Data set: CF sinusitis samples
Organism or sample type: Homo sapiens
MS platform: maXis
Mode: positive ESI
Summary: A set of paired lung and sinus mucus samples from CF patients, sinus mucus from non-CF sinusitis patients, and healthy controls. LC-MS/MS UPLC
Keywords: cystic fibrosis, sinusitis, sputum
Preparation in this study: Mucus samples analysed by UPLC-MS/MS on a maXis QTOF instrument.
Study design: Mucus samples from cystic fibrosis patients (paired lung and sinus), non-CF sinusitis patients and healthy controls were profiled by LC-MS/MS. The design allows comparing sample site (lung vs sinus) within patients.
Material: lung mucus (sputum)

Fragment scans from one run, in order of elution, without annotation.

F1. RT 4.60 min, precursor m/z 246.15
MZ;RA [%]
97.99;49
113.04;42
121.10;33
131.96;38
133.81;26
133.89;32
146.92;47
153.05;59
156.93;39
162.91;42
170.06;24
176.99;27
178.94;58
178.99;45
179.97;48
182.92;10
185.01;37
189.09;46
193.43;52
194.91;100
195.92;52
196.92;52
200.93;43
201.95;58
202.20;15
209.90;48
212.92;23
213.05;45
215.44;52
218.90;40
221.09;37
221.92;53
230.93;28
231.94;49
232.93;58
236.95;36

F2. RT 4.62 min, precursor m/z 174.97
MZ;RA [%]
85.98;24
97.99;26
116.93;27
117.13;10
122.95;24
130.97;35
133.98;38
134.48;34
134.94;49
135.94;20
137.03;27
138.92;25
138.95;83
140.96;50
145.08;39
150.95;23
154.90;29
156.96;100
158.97;26
170.96;22
174.97;83

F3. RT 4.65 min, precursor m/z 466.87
MZ;RA [%]
135.00;35
221.94;48
224.90;36
231.15;27
237.13;30
258.86;35
292.92;39
301.90;35
309.93;27
310.92;27
311.86;39
316.85;34
318.87;31
332.86;33
333.17;37
350.63;35
352.88;25
352.89;41
358.22;37
359.87;33
368.90;58
370.89;100
376.84;35
377.87;22
379.28;35
381.54;30
387.90;28
392.82;28
392.83;27
392.85;35
397.83;27
399.18;37
412.82;42
413.34;44
414.73;27
446.86;25

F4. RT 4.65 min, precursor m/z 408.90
MZ;RA [%]
135.00;50
188.93;44
214.94;53
224.91;47
233.11;53
236.85;47
243.93;48
274.84;68
274.90;75
275.87;56
280.37;55
283.85;47
283.89;51
290.41;53
298.90;56
302.91;67
309.20;47
310.92;55
313.39;45
314.88;58
315.35;59
316.84;47
317.88;56
318.88;46
322.84;50
324.85;45
328.38;55
332.88;56
334.86;53
342.40;60
350.38;53
350.87;81
352.87;100
358.89;58
370.88;60
388.87;58

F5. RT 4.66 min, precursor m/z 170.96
MZ;RA [%]
97.99;58
100.95;30
106.97;69
107.45;57
108.96;48
116.93;100
117.93;50
124.98;89
134.94;14
135.94;32
136.94;38
137.11;12
152.96;46
158.97;30
159.08;38
163.97;54
165.00;40
169.08;54
170.96;77

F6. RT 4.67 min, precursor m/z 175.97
MZ;RA [%]
97.99;18
105.00;42
110.01;31
116.93;38
117.95;50
117.97;47
121.96;40
122.95;28
124.98;42
127.95;33
132.08;33
134.95;87
135.00;15
136.94;39
138.95;56
140.96;62
146.97;23
148.95;40
152.95;40
156.97;38
157.17;17
157.96;49
158.97;100
164.98;45
165.03;30
170.96;42
172.86;29
175.98;32

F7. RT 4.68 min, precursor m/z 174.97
MZ;RA [%]
95.09;35
97.96;18
98.95;45
116.93;38
117.93;24
120.94;23
120.96;7
122.95;52
125.47;37
125.99;49
133.98;30
134.10;9
134.71;16
134.83;12
134.94;85
135.86;19
135.95;28
138.95;68
139.96;36
140.92;31
140.96;24
142.10;8
148.95;16
150.96;26
152.95;44
153.85;9
156.96;60
158.40;11
158.97;34
161.90;33
163.96;43
166.33;10
170.97;40
174.98;100

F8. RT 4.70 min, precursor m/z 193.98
MZ;RA [%]
52.05;5
97.99;41
108.95;40
116.93;83
118.94;34
122.96;34
134.94;48
139.01;55
142.02;26
150.92;40
152.95;100
153.43;64
158.97;54
161.27;23
170.97;56
177.98;55
182.90;39
186.94;13
188.70;37
189.65;18
190.01;21

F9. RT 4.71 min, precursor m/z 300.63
MZ;RA [%]
120.03;25
127.08;24
184.95;24
188.96;23
194.91;22
195.41;24
198.94;27
200.59;22
203.91;24
204.06;24
206.62;29
206.89;25
210.61;23
211.90;22
216.92;47
219.61;26
221.62;24
221.64;28
224.43;26
224.61;24
225.45;24
227.59;36
229.62;30
231.64;31
234.12;31
238.92;23
240.93;23
242.90;23
243.63;100
248.93;23
252.64;23
253.14;25
260.93;27
262.92;43
290.90;27
298.90;26

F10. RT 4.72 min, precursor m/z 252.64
MZ;RA [%]
97.99;67
98.96;39
110.97;34
128.06;32
136.01;43
161.96;41
162.94;35
163.96;33
169.93;36
170.58;36
174.60;36
180.95;37
181.92;33
186.90;38
187.96;36
191.94;33
196.17;40
199.92;35
200.95;40
205.12;47
207.13;38
210.95;40
211.95;37
212.63;35
212.94;76
213.92;48
216.15;33
216.95;43
220.96;34
222.46;38
222.93;34
226.87;48
230.93;74
234.94;100
236.94;51
239.93;45

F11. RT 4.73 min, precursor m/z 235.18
MZ;RA [%]
105.07;48
121.11;39
123.99;42
125.94;58
128.98;39
146.92;48
147.04;55
151.91;40
152.96;52
153.96;59
162.92;45
164.53;52
167.92;43
170.02;47
177.90;39
182.94;47
182.99;75
183.41;43
183.44;47
184.97;43
191.48;52
191.94;79
192.44;66
192.95;61
198.92;44
200.92;49
201.45;39
201.94;39
216.93;57
217.30;46
218.94;43
221.93;52
227.89;60
229.02;78
230.93;53
234.94;100

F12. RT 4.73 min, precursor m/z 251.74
MZ;RA [%]
103.06;49
117.00;61
118.00;50
121.03;56
142.02;51
149.06;81
150.91;57
156.92;49
166.93;59
170.97;73
171.47;47
174.96;53
175.09;47
180.95;52
184.95;64
185.91;47
191.95;59
198.92;48
198.98;65
200.95;47
201.95;47
204.97;52
208.43;59
208.94;57
210.91;48
210.95;62
213.92;70
214.93;60
230.93;67
231.92;52
232.93;49
233.82;47
234.94;100
235.94;57
241.92;58
250.18;49

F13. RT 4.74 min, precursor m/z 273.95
MZ;RA [%]
99.98;42
102.03;29
119.02;28
131.00;30
134.95;28
140.92;28
152.95;27
158.93;25
158.97;26
159.92;34
160.91;27
169.93;28
170.96;32
177.92;31
180.90;32
185.41;35
191.94;30
192.96;34
195.44;30
200.94;33
201.43;27
202.95;30
204.94;20
206.89;33
213.93;48
215.89;24
221.43;39
221.93;32
230.93;30
231.94;20
234.95;100
239.93;31
245.92;28
248.94;23
253.93;34
267.92;34

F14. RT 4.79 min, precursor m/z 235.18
MZ;RA [%]
107.09;46
116.00;43
116.96;54
121.07;59
124.98;56
128.99;56
132.90;43
141.97;43
142.97;57
154.56;66
157.93;61
158.93;47
162.96;40
167.92;49
172.49;83
173.95;48
175.43;48
178.90;51
180.93;37
180.95;46
182.92;40
186.94;38
191.95;70
192.94;60
195.91;44
198.91;51
200.92;57
200.95;51
201.45;50
213.44;39
213.92;38
217.95;43
218.93;54
220.93;38
224.45;42
234.94;100

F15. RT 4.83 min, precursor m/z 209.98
MZ;RA [%]
97.96;28
106.95;18
109.05;21
116.93;49
120.95;35
122.95;100
124.94;17
124.97;50
131.90;19
133.98;89
134.03;29
134.22;13
134.94;19
136.96;28
139.96;23
140.96;62
142.98;30
145.96;36
147.00;26
152.96;38
154.95;28
155.91;28
158.97;30
159.95;30
165.07;29
168.97;30
170.97;32
174.97;24
174.99;29
176.94;24
176.98;55
186.97;34
188.86;32
194.91;31
195.91;27
197.00;19

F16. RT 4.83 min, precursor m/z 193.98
MZ;RA [%]
63.04;8
96.53;8
110.01;79
110.97;96
116.93;100
118.94;74
122.95;76
128.44;8
134.11;17
134.94;89
135.08;39
135.20;22
137.94;40
140.97;65
151.91;65
153.95;90
154.99;54
169.31;26
170.96;92
172.10;86
172.96;79
174.97;74
178.95;83

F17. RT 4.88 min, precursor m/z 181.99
MZ;RA [%]
51.05;5
97.97;33
101.95;46
106.97;13
116.93;47
118.94;39
120.95;40
122.95;54
123.96;33
124.95;31
126.96;21
133.98;100
134.90;34
134.95;81
136.46;21
140.96;69
141.96;34
142.97;59
142.99;61
144.89;39
152.95;73
154.91;32
156.97;94
158.97;52
159.99;41
169.73;18
170.96;39
172.22;21
172.96;52
176.98;37

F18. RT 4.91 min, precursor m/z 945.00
MZ;RA [%]
77.97;13
136.07;39
187.09;17
202.13;41
204.08;32
244.09;32
264.08;27
391.24;14
431.24;46
443.00;34
582.27;23
616.83;34
618.76;27
644.36;23
691.88;31
732.74;21
737.67;10
739.20;32
739.62;28
752.96;23
760.86;54
772.69;53
776.79;25
814.94;19
833.34;14
835.68;32
838.63;34
845.09;28
846.03;28
944.93;26
945.00;100
945.04;23
945.12;31

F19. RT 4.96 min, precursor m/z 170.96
MZ;RA [%]
46.04;4
97.99;29
106.96;16
110.97;29
115.97;37
116.93;90
119.39;17
122.29;9
123.95;36
133.98;42
134.94;100
136.97;16
137.11;10
142.98;35
143.68;7
147.94;31
152.95;40
153.96;34
170.97;27

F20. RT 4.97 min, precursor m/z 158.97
MZ;RA [%]
88.95;56
91.45;53
94.59;18
97.96;55
98.99;8
101.95;94
109.47;11
111.96;54
116.93;44
116.97;44
119.99;35
122.93;46
122.95;44
124.97;48
125.07;39
133.17;21
133.98;45
134.48;16
134.94;44
134.98;9
138.95;37
140.96;42
141.07;54
142.07;44
142.99;100
143.49;56
143.99;46
146.01;32
146.09;34
146.19;24
148.95;42
152.95;37
154.96;26
154.99;54
156.96;59

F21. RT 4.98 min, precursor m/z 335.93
MZ;RA [%]
128.99;39
135.05;47
147.00;56
170.00;52
174.93;40
184.40;46
186.92;53
193.02;53
198.91;80
212.94;50
215.90;57
240.87;43
242.45;55
243.86;61
249.96;45
251.92;81
253.91;59
257.91;43
258.88;52
260.88;43
260.91;56
269.93;61
270.92;48
274.89;40
276.91;45
278.91;51
290.91;49
292.92;50
295.91;55
296.91;100
300.89;50
312.92;72
313.91;39
314.93;40
319.40;41
332.91;40

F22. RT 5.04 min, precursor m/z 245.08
MZ;RA [%]
103.05;55
106.90;48
111.97;41
119.08;49
119.96;43
132.92;52
133.97;32
142.96;47
146.95;45
155.90;43
160.96;36
168.92;41
170.90;44
176.91;44
179.99;52
181.94;45
182.99;39
184.91;40
185.91;52
186.90;46
188.91;41
193.45;37
194.05;32
194.91;45
195.91;48
196.92;48
197.01;33
200.95;41
203.92;60
206.98;31
208.93;48
213.92;46
221.92;41
230.93;100
231.93;92
239.94;37

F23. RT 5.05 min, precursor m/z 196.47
MZ;RA [%]
50.20;2
98.02;21
98.12;7
106.01;13
108.98;20
110.01;24
117.99;15
131.60;19
134.94;44
135.00;16
136.94;16
136.97;13
138.95;75
139.95;20
140.96;22
141.07;17
149.96;5
152.95;20
154.99;27
156.96;100
157.97;20
163.96;22
165.98;18
170.97;27
171.46;24
174.43;14
174.84;5
174.98;42
175.41;7
175.70;5
175.97;27
182.93;26
188.92;21
194.92;27

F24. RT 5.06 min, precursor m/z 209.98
MZ;RA [%]
97.96;49
97.97;34
103.95;36
106.96;43
108.04;42
111.96;44
116.47;56
116.93;76
122.95;44
123.02;38
124.97;51
133.98;100
134.04;37
134.48;48
134.94;63
136.94;39
138.97;56
140.96;83
142.99;94
143.99;52
144.91;54
144.96;49
156.98;44
158.97;65
160.93;45
163.97;43
164.47;44
165.07;46
170.97;38
173.94;58
176.98;83
178.91;50
181.07;37
183.98;40
196.99;46
204.90;36

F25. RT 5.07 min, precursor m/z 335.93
MZ;RA [%]
109.11;42
116.93;35
152.95;41
153.02;32
180.04;37
187.51;49
202.94;43
212.92;33
217.06;38
228.72;36
234.93;40
235.93;39
237.93;37
243.87;44
244.91;43
258.89;34
258.90;35
269.91;37
273.02;40
276.89;64
282.86;34
286.91;40
290.90;44
291.91;44
292.92;35
292.93;43
294.90;100
295.10;32
296.92;36
298.90;41
300.91;40
301.42;40
312.91;52
312.93;63
313.21;35
313.91;36

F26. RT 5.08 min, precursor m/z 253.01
MZ;RA [%]
112.92;40
116.00;44
127.01;45
149.91;32
152.95;45
158.93;36
159.04;50
163.11;44
166.46;38
174.94;51
176.90;100
177.09;47
183.94;55
190.42;45
191.43;49
191.94;48
194.91;51
198.92;34
198.94;55
199.92;48
200.92;38
202.93;43
203.92;93
212.92;52
216.93;34
218.92;37
218.95;52
219.93;37
221.93;47
224.93;54
232.93;42
234.95;37
236.95;65
239.95;46
240.94;32
252.96;47

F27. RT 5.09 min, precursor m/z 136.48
MZ;RA [%]
88.95;34
89.45;39
91.05;51
94.07;33
94.90;31
97.96;41
100.96;43
101.99;37
106.97;100
107.08;37
107.46;29
115.97;28
116.93;89
116.96;29
117.46;41
117.93;33
118.93;35
119.03;17
122.09;39
124.97;39
133.96;28
133.98;83
134.10;29
134.94;84
136.11;69
136.14;24

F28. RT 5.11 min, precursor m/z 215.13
MZ;RA [%]
101.95;50
106.95;48
116.93;37
125.97;41
126.97;45
133.98;44
134.94;32
138.96;42
140.96;42
142.08;33
144.98;34
146.92;46
154.43;13
161.41;20
165.99;33
171.05;37
172.99;54
173.02;36
175.94;54
176.98;34
178.90;35
178.99;58
182.94;46
188.93;41
190.12;46
191.95;54
192.95;100
194.95;49
196.92;25
198.92;51
200.95;47
204.90;33
212.92;37

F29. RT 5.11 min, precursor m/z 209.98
MZ;RA [%]
88.95;25
97.96;45
98.95;30
106.96;18
107.97;24
116.93;24
122.95;64
124.97;34
128.99;19
133.98;100
134.17;11
134.94;26
138.96;22
140.96;54
142.99;29
143.03;12
143.49;22
148.94;19
150.96;19
152.96;31
154.96;21
155.08;21
155.96;15
156.98;20
158.97;54
159.97;16
160.90;18
164.96;27
167.94;13
168.95;14
176.96;18
176.98;57
182.97;21
186.97;22
193.06;12
194.91;25

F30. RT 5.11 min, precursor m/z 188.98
MZ;RA [%]
116.00;40
124.99;34
130.07;56
131.96;47
132.95;24
134.10;100
134.94;38
135.10;44
136.96;49
140.01;53
140.96;68
147.04;37
150.96;32
152.95;32
155.45;5
155.81;15

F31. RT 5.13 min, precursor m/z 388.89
MZ;RA [%]
149.02;100
159.04;50
242.02;60
244.92;50
245.88;60
252.14;50
256.89;45
264.85;58
267.88;54
270.89;72
270.96;48
271.92;63
272.88;58
274.89;55
275.38;46
281.89;48
282.88;57
299.91;45
301.90;58
304.91;50
305.84;63
306.34;46
309.42;47
315.86;67
316.85;52
321.92;74
331.39;48
336.86;48
338.89;54
341.25;49
350.86;58
351.87;66
352.83;51
368.87;47
380.37;47
388.88;49

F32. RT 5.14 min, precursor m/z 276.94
MZ;RA [%]
100.99;43
134.95;63
141.02;42
162.64;43
167.03;43
169.97;36
170.97;61
172.96;40
177.05;42
179.00;46
180.95;37
185.01;50
188.97;40
192.95;46
193.91;41
194.94;100
195.92;39
198.96;48
200.91;48
212.46;37
214.92;36
215.43;46
216.94;46
223.92;50
230.94;52
231.43;52
231.94;73
234.95;37
236.96;73
237.63;39
240.42;43
241.96;40
242.94;46
248.98;37
258.91;44
266.95;37

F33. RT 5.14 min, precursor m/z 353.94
MZ;RA [%]
136.93;44
174.91;64
194.92;52
196.92;91
200.93;46
204.88;51
212.92;81
219.91;51
230.93;56
235.86;50
250.94;50
251.91;58
252.90;47
256.89;43
258.88;100
269.87;64
269.92;48
272.89;46
276.88;47
283.16;42
283.90;46
287.01;50
288.89;59
292.90;58
293.88;46
294.90;48
295.88;41
296.89;50
303.18;42
312.92;42
317.36;53
324.38;72
325.12;57
330.92;68
331.23;46
339.20;51

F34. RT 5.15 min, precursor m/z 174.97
MZ;RA [%]
106.96;15
116.93;27
117.07;37
120.93;38
120.95;26
122.95;67
124.97;37
126.97;37
131.97;23
134.48;31
134.94;34
135.94;33
136.94;47
138.95;100
139.95;29
140.94;23
142.99;38
145.89;47
150.91;26
154.96;27
156.96;55
157.96;31
158.97;37
160.93;29
164.98;26
165.96;37
166.02;6
170.96;24
174.97;73

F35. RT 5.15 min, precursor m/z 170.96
MZ;RA [%]
97.96;47
106.07;40
106.96;83
115.05;29
116.93;74
118.72;25
124.97;54
132.53;8
133.98;39
134.78;13
134.94;100
142.99;57
145.95;48
152.96;68
158.97;50
170.97;28

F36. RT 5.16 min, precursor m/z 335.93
MZ;RA [%]
145.00;28
166.02;24
202.91;27
202.97;28
203.89;25
212.92;25
214.52;31
221.92;30
244.92;27
247.44;27
249.94;30
252.39;33
256.89;24
258.88;27
258.90;67
262.86;23
272.39;26
272.90;25
274.90;50
276.91;34
278.89;25
278.91;44
284.39;24
290.91;26
291.00;25
291.41;37
296.14;26
297.90;30
302.89;26
306.90;35
309.91;36
311.90;26
312.91;100
319.91;27
322.90;26
327.92;27

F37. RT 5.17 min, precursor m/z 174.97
MZ;RA [%]
87.04;29
97.96;21
99.95;29
115.97;24
116.93;62
122.95;44
124.98;16
134.94;46
137.44;29
138.95;26
139.06;11
140.96;25
144.00;12
145.95;28
146.19;6
149.92;26
150.96;29
152.04;13
152.95;40
156.97;42
158.96;26
158.98;17
169.65;13
170.96;42
171.90;22
174.98;100

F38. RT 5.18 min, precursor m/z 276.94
MZ;RA [%]
105.07;45
116.94;85
134.94;100
143.00;38
152.95;42
155.96;42
163.90;42
171.96;56
173.93;59
177.40;46
180.92;38
185.39;40
189.92;34
194.91;51
197.03;38
198.93;45
198.96;66
200.93;98
200.93;75
200.94;52
202.93;35
207.90;41
216.94;41
216.97;43
221.94;45
230.92;38
231.89;49
234.95;47
235.95;40
239.94;53
241.96;48
244.91;42
245.14;33
249.94;34
256.96;54
260.94;48

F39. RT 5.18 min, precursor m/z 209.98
MZ;RA [%]
88.95;72
97.95;48
101.95;31
106.97;45
115.97;31
116.93;42
120.95;27
121.45;25
122.95;65
123.95;25
124.98;37
128.99;35
129.07;23
133.98;58
134.94;39
138.97;28
139.53;34
140.96;100
141.96;29
142.95;20
153.45;37
154.08;32
156.98;27
157.97;35
158.97;36
161.96;36
162.88;34
174.99;20
176.90;47
176.98;72
178.89;39
191.94;39
194.91;61
194.99;38
195.91;21
199.03;34

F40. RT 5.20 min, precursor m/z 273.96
MZ;RA [%]
112.99;25
116.93;23
134.95;39
136.93;26
151.03;38
156.93;43
157.01;38
158.93;28
162.92;24
169.09;29
171.04;32
176.94;61
178.90;36
181.94;25
185.90;41
186.93;59
194.91;27
195.04;26
195.42;22
195.91;41
200.43;46
204.94;49
216.97;19
218.96;37
221.92;39
228.97;30
230.94;33
234.95;100
243.93;25
247.85;25
247.91;28
249.44;23
250.88;26
250.95;27
251.91;33
269.93;34
